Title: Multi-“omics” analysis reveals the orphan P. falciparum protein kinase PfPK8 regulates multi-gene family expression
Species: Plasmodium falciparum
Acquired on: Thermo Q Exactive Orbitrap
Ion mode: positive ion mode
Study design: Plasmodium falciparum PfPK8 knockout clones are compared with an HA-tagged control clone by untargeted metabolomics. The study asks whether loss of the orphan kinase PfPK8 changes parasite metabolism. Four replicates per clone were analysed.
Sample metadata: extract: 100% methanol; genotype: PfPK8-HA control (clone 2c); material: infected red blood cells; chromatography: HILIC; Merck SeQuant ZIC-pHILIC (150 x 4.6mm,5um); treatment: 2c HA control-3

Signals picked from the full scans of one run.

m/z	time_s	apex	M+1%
696.815	1575	4.7e5	25
895.786	1575	4.7e5	-
447.849	1575	4.1e5	30
864.783	1575	3.8e5	-
1074.741	1575	3.6e5	17
780.798	1575	3.5e5	-
665.819	1575	3.2e5	-
782.775	1575	3.2e5	-
274.879	1575	3.1e5	-
168.965	1575	2.9e5	-
844.775	1575	2.8e5	-
550.835	1575	2.7e5	-
1021.757	1575	2.7e5	-
720.775	1575	2.7e5	-
655.832	1575	2.5e5	-
234.949	1575	2.5e5	-
791.793	1575	2.3e5	-
340.839	1575	2.1e5	-
560.358	1575	1.8e5	63
686.330	1575	1.8e5	73
1041.766	1575	1.6e5	-
687.802	1575	1.6e5	-
1242.703	1575	1.5e5	-
568.874	1575	1.5e5	-
507.376	1575	1.2e5	-
663.847	1576	1.2e6	13
208.938	1576	8.7e5	-
475.874	1576	8.4e5	8
129.957	1576	8.0e5	-
614.810	1576	7.4e5	-
853.794	1576	6.1e5	21
517.865	1576	5.9e5	-
979.767	1576	4.4e5	-
937.776	1576	4.2e5	-
393.863	1576	4.1e5	-
433.883	1576	3.5e5	-
948.768	1576	2.3e5	-
928.757	1576	2.2e5	-
170.950	1576	2.2e5	-
488.838	1576	2.0e5	-
580.367	1576	1.8e5	-
1116.735	1576	1.8e5	-
477.846	1576	1.6e5	-
804.757	1576	1.6e5	-
969.277	1576	1.6e5	-
655.330	1576	1.3e5	-
119.085	1576	1.2e5	-
592.798	1577	4.7e5	-
371.882	1577	3.6e5	-
128.970	1577	3.6e5	-
342.886	1577	2.4e5	-
391.891	1577	2.3e5	-
307.896	1577	2.1e5	-
128.914	1577	1.9e5	-
770.313	1577	1.7e5	-
917.766	1577	1.7e5	-
425.867	1577	1.5e5	-
329.891	1577	1.4e5	-
1106.241	1577	1.4e5	-
980.268	1577	1.3e5	-
349.900	1577	1.3e5	-
1169.712	1577	1.2e5	-
360.893	1578	4.1e5	-
453.892	1578	1.9e5	-
1012.737	1578	1.2e5	-
603.818	1578	1.2e5	-
409.231	1582	1.8e5	21
173.078	1582	1.3e5	-
356.255	1582	1.3e5	-
217.068	1590	1.8e5	-
250.892	1598	1.8e5	-
299.712	1598	1.3e5	-
212.112	1598	1.2e5	-
144.927	1599	6.2e5	-
184.920	1599	2.1e5	-
266.866	1600	1.7e5	-
200.894	1601	2.1e5	-
282.839	1602	2.3e5	-
160.901	1603	9.0e5	-
260.857	1603	1.6e5	-
216.868	1604	3.3e5	-
360.814	1604	1.4e5	-
622.727	1605	1.5e5	-
162.899	1607	1.3e5	-
176.862	1613	2.2e5	-
176.892	1613	1.6e5	-
298.813	1614	3.0e5	-
176.869	1614	1.8e5	-
140.917	1614	1.6e5	-
714.612	1615	1.2e5	-
738.657	1615	4.3e5	-
678.655	1615	3.1e5	16
776.613	1615	2.9e5	29
372.752	1615	2.3e5	-
94.922	1615	1.4e5	-
338.832	1617	1.2e6	-
96.928	1617	1.0e6	-
638.701	1617	9.0e5	-
438.788	1617	8.7e5	7
370.753	1617	5.5e5	-
538.744	1617	5.3e5	-
640.699	1617	5.1e5	10
414.743	1617	4.5e5	-
340.830	1617	3.8e5	-
238.876	1617	3.1e5	-
740.655	1617	3.1e5	-
180.871	1617	2.8e5	-
540.743	1617	2.7e5	-
838.614	1617	2.2e5	18
416.741	1617	2.1e5	-
514.699	1617	1.9e5	19
614.656	1617	1.5e5	-
476.744	1618	7.6e5	8
250.051	1618	6.9e5	8
452.699	1618	3.8e5	7
878.567	1618	1.9e5	22
425.204	1618	1.7e5	-
508.665	1618	1.2e5	-
676.656	1618	5.2e5	-
576.700	1618	4.1e5	24
138.919	1619	1.0e6	-
876.569	1619	2.3e5	-
840.612	1619	1.9e5	16
176.892	1622	2.0e5	-
221.042	1631	1.9e5	-
233.042	1639	1.5e5	-
282.840	1642	1.3e5	-
200.894	1646	1.2e5	-
144.927	1659	2.7e5	-
123.040	1659	1.4e5	-
223.096	1670	8.4e5	13
166.050	1670	2.5e5	-
256.154	1670	1.6e5	-
239.128	1671	1.1e6	14
183.065	1671	8.6e5	9
312.217	1671	6.7e5	16
294.206	1671	6.2e5	19
221.117	1671	5.5e5	16
333.146	1671	4.7e5	25
104.071	1671	3.0e5	-
244.190	1671	1.9e5	-
238.144	1671	1.5e5	-
172.116	1671	1.4e5	-
209.069	1671	1.2e5	-
161.096	1672	8.5e5	11
165.055	1672	7.5e5	9
277.180	1672	4.4e5	22
203.107	1672	3.7e5	17
340.247	1672	2.3e5	-
295.190	1672	1.6e5	22
123.044	1672	1.4e5	-
317.172	1672	1.2e5	24
171.113	1673	4.8e5	-
334.751	1673	2.4e5	-
459.271	1673	1.6e5	24
415.245	1673	1.5e5	22
243.195	1674	1.9e5	-
307.212	1674	1.2e5	-
212.112	1675	3.2e5	-
205.068	1677	1.3e5	-
183.086	1678	1.3e5	-
123.055	1679	3.1e5	-
151.096	1679	2.7e5	-
179.107	1680	4.9e5	-
251.164	1680	3.8e5	-
224.128	1680	1.6e5	-
525.880	1682	3.9e5	-
382.780	1682	2.1e5	-
349.767	1683	4.5e5	-
447.835	1683	4.4e5	63
413.291	1683	4.4e5	12
426.640	1683	2.5e5	-
351.586	1683	2.4e5	-
100.076	1684	1.3e6	-
526.874	1684	6.8e5	33
284.222	1684	2.4e5	-
133.072	1684	2.2e5	-
133.086	1684	2.0e5	-
121.072	1684	1.9e5	-
356.756	1684	1.5e5	-
190.144	1684	1.4e5	-
143.070	1685	1.7e5	-
469.839	1685	1.7e5	-
167.034	1685	1.5e5	-
196.133	1685	1.5e5	-
141.091	1685	1.5e5	-
324.229	1685	1.4e5	-
218.138	1685	1.3e5	-
241.155	1685	1.3e5	-
250.051	1685	3.6e5	-
788.613	1685	2.7e5	51
426.975	1685	2.2e5	-
155.107	1685	1.8e5	-
735.571	1685	1.6e5	-
195.138	1687	2.4e5	-
239.139	1687	2.3e5	-
410.336	1687	2.3e5	-
342.259	1687	2.3e5	-
760.584	1687	1.8e5	-
157.086	1687	1.7e5	-
